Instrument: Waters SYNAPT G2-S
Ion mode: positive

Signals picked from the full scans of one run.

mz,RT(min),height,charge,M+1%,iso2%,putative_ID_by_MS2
301.2145,11.41,2.5e4,-,-,-,
417.3336,11.41,2.1e4,-,-,-,
457.3272,11.41,1.6e4,-,-,-,
421.3075,11.41,1.4e4,-,-,-,
467.3124,11.41,1.2e4,-,-,-,
522.2827,11.47,2.0e5,1,27,-,
544.2645,11.47,1.1e5,1,26,9,
482.2905,11.47,7.0e4,-,-,-,
399.3232,11.47,2.2e4,-,-,-,
381.3131,11.47,1.8e4,-,-,-,
560.2400,11.47,1.8e4,1,29,-,
475.3361,11.47,1.5e4,-,-,-,
355.2624,11.53,6.6e6,1,34,-,
431.2744,11.53,1.5e6,-,-,-,
839.5592,11.53,1.1e6,-,-,-,
373.2719,11.53,9.7e5,-,-,-,
337.2511,11.53,3.7e5,1,23,-,
240.2315,11.53,2.6e5,-,-,-,
319.2406,11.53,2.2e5,-,-,-,
213.1632,11.53,7.7e4,-,-,-,
209.1319,11.53,7.0e4,-,-,-,
245.1527,11.53,5.9e4,-,-,-,
199.1475,11.53,5.2e4,-,-,-,
241.1942,11.53,4.9e4,-,-,-,
227.1421,11.53,4.9e4,-,-,-,
159.1166,11.53,4.9e4,-,-,-,
247.1682,11.53,4.2e4,-,-,-,
781.5544,11.53,4.1e4,1,51,-,
227.1785,11.53,4.0e4,-,-,-,
239.1785,11.53,3.9e4,-,-,-,
145.1011,11.53,3.9e4,-,-,-,
185.1320,11.53,3.6e4,-,-,-,
255.2094,11.53,3.5e4,-,-,-,
273.1834,11.53,3.2e4,-,-,-,
211.1472,11.53,3.0e4,-,-,-,
157.1009,11.53,2.9e4,-,-,-,
128.0621,11.53,2.8e4,-,-,-,
183.1165,11.53,2.8e4,-,-,-,
141.0698,11.53,2.4e4,-,-,-,
171.1167,11.53,2.4e4,-,-,-,
225.1630,11.53,2.4e4,-,-,-,
215.1784,11.53,1.9e4,-,-,-,
169.1007,11.53,1.8e4,-,-,-,
173.1320,11.53,1.8e4,-,-,-,
201.1630,11.53,1.7e4,-,-,-,
143.0852,11.53,1.6e4,-,-,-,
155.0852,11.53,1.6e4,-,-,-,
254.2007,11.53,1.6e4,-,-,-,
131.0854,11.53,1.5e4,-,-,-,
187.1476,11.53,1.5e4,-,-,-,
197.1319,11.53,1.4e4,-,-,-,
129.0693,11.53,1.4e4,-,-,-,
147.1165,11.53,1.4e4,-,-,-,
133.1013,11.53,1.4e4,-,-,-,
165.0698,11.53,1.3e4,-,-,-,
287.1990,11.53,1.3e4,-,-,-,
229.1578,11.53,1.3e4,-,-,-,
161.1323,11.53,1.2e4,-,-,-,
152.0618,11.53,1.2e4,-,-,-,
473.3222,11.62,2.0e4,1,39,-,
463.3027,11.68,3.2e4,-,-,-,
501.3173,11.68,2.0e4,-,-,-,
105.0699,11.68,1.7e4,-,-,-,
606.3129,11.68,1.1e4,1,37,-,
534.3146,11.68,1.1e4,-,-,-,
455.3128,11.76,4.2e4,1,33,-,C29H43O4+
437.3025,11.76,3.9e4,1,29,-,
495.3049,11.76,2.9e4,-,-,-,
597.3379,11.76,1.1e4,-,-,-,
335.2180,11.76,1.1e4,-,-,-,
411.2871,11.82,6.0e4,-,-,-,
395.3289,11.82,5.0e4,-,-,-,
839.4555,11.82,4.7e4,-,-,-,
839.6561,11.82,4.3e4,-,-,-,
839.2549,11.82,4.0e4,-,-,-,
839.8567,11.82,2.9e4,-,-,-,
429.2974,11.82,2.8e4,-,-,-,
471.3418,11.82,2.3e4,-,-,-,
839.0539,11.82,1.8e4,-,-,-,
840.0582,11.82,1.7e4,-,-,-,
377.3178,11.82,1.6e4,-,-,-,
393.2777,11.82,1.4e4,-,-,-,
389.1917,11.82,1.2e4,-,-,-,
453.3318,11.82,1.2e4,-,-,-,
253.1940,11.82,1.1e4,-,-,-,
546.3438,11.82,1.0e4,-,-,-,
268.2624,11.91,3.3e4,-,-,-,
475.1372,11.91,3.1e4,1,33,16,
443.2758,11.91,1.4e4,-,-,-,
441.3348,11.97,1.3e4,-,-,-,
369.2773,12.03,6.4e5,1,24,3,
445.2902,12.03,4.0e5,1,24,-,
387.2875,12.03,3.8e5,1,23,-,
119.0857,12.03,1.3e5,-,-,-,
337.2510,12.03,1.3e5,1,24,-,
355.2616,12.03,1.1e5,1,24,-,
405.2978,12.03,1.0e5,-,-,-,
319.2406,12.03,3.6e4,-,-,-,
357.2765,12.03,2.2e4,-,-,-,
492.3060,12.03,1.8e4,1,29,-,
